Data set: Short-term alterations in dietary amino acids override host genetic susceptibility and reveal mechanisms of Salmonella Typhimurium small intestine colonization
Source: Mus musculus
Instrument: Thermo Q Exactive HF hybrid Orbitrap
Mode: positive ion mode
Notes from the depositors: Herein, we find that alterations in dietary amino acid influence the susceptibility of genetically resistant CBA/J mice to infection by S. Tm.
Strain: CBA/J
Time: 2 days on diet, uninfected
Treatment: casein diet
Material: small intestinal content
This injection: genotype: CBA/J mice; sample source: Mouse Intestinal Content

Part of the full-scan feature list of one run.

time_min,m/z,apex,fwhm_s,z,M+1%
8.92,457.241,9.4e5,5,1,18
8.92,346.172,4.7e5,5,-,-
8.92,305.146,1.5e6,9,-,-
8.92,309.129,5.1e5,17,1,15
8.93,789.425,7.1e5,8,1,47
8.94,663.311,1.5e6,5,2,63
8.95,184.074,2.4e6,6,-,-
8.95,531.314,1.9e6,6,1,23
8.95,303.203,1.6e6,5,1,14
8.95,248.088,6.0e5,5,1,10
8.95,389.167,4.2e5,5,-,-
8.96,319.125,8.4e5,8,-,-
8.96,445.277,7.7e5,6,1,18
8.97,476.272,2.9e6,8,1,21
8.97,161.129,2.0e6,5,1,8
8.97,417.271,4.4e5,5,-,-
8.98,191.066,6.4e5,5,-,-
8.98,335.175,4.7e5,5,1,15
8.99,342.140,3.6e6,5,1,14
8.99,364.121,2.1e6,5,1,12
8.99,446.272,1.8e6,5,1,18
8.99,778.373,6.9e5,6,1,45
8.99,474.292,4.4e5,5,1,19
8.99,587.340,4.2e5,8,1,25
8.99,389.690,1.3e6,6,2,38
9.00,488.728,1.6e6,5,2,49
9.00,324.167,4.2e5,7,-,-
9.01,527.158,1.9e6,6,1,21
9.01,522.203,1.5e6,11,1,20
9.01,475.287,7.8e5,5,1,20
9.01,453.209,6.1e5,6,1,17
9.02,601.367,8.9e5,5,1,25
9.02,961.447,8.0e5,6,-,-
9.02,361.208,1.3e6,5,1,17
9.02,410.725,6.9e5,5,2,39
9.03,262.103,1.6e6,5,-,-
9.03,433.204,4.5e5,5,1,17
9.03,398.203,4.4e5,4,1,18
9.04,401.178,1.5e6,4,1,19
9.04,474.267,7.4e5,5,1,21
9.04,341.218,7.3e5,9,1,19
9.04,190.082,1.1e6,4,1,8
9.04,356.193,1.0e6,4,1,20
9.04,276.155,5.3e5,5,1,13
9.05,234.109,2.3e6,4,-,-
9.05,193.082,2.2e6,4,1,6
9.06,459.292,7.4e5,5,-,-
9.06,491.225,6.8e5,4,1,23
9.06,184.073,3.2e6,11,-,-
9.06,375.224,2.4e6,5,1,17
9.06,336.140,8.0e5,6,-,-
9.06,292.114,5.7e5,6,-,-
9.06,310.113,4.6e5,31,-,-
9.06,403.255,1.1e6,5,1,19
9.07,156.077,2.3e6,1,-,-
9.07,369.188,5.3e5,4,1,17
9.07,820.868,4.3e5,6,-,-
9.08,440.225,3.4e6,4,1,18
9.08,444.282,2.0e6,7,1,20
9.08,333.140,1.4e6,6,1,15
9.08,519.303,1.1e6,9,1,25
9.08,507.785,8.2e5,4,2,53
9.08,616.238,4.8e5,4,1,25
9.08,283.101,9.2e5,4,1,8
9.08,242.075,4.5e5,4,-,-
9.08,202.082,4.4e5,4,-,-
9.09,175.119,1.6e6,1,-,-
9.09,388.230,1.3e6,4,-,-
9.09,326.182,7.5e5,4,1,16
9.09,591.335,4.4e5,4,1,30
9.10,244.129,2.5e6,4,1,10
9.10,220.093,2.4e6,4,1,9
9.10,342.177,1.7e6,4,1,16
9.10,389.239,1.5e6,4,1,19
9.10,593.304,7.1e5,4,1,28
9.10,462.256,6.1e5,4,1,20
9.10,542.330,5.1e5,4,-,-
9.10,517.298,4.6e5,4,1,18
9.10,556.273,4.4e5,4,1,24
9.10,347.229,2.8e6,4,1,17
9.10,374.240,8.7e5,4,1,17
9.11,228.111,5.3e5,4,-,-
9.11,176.122,8.6e5,1,-,-
9.11,298.151,5.6e5,3,1,13
9.13,747.388,5.2e5,4,1,32
9.13,157.074,5.7e5,2,-,-
9.14,130.098,1.2e6,1,-,-
9.14,158.092,7.3e5,1,-,-
9.14,157.080,3.3e6,7,1,3
9.14,263.087,9.6e5,6,-,-
9.15,260.197,5.0e5,5,1,14
9.16,251.070,2.3e6,5,1,10
9.16,175.127,4.2e5,1,-,-
9.17,331.026,1.7e6,5,1,11
9.17,111.055,7.9e5,3,-,-
9.17,70.065,7.2e5,2,-,-
9.18,505.138,8.0e5,4,1,15
9.18,350.228,5.8e5,5,-,-
9.18,358.185,4.9e5,9,-,-
9.18,598.799,4.2e5,6,2,67
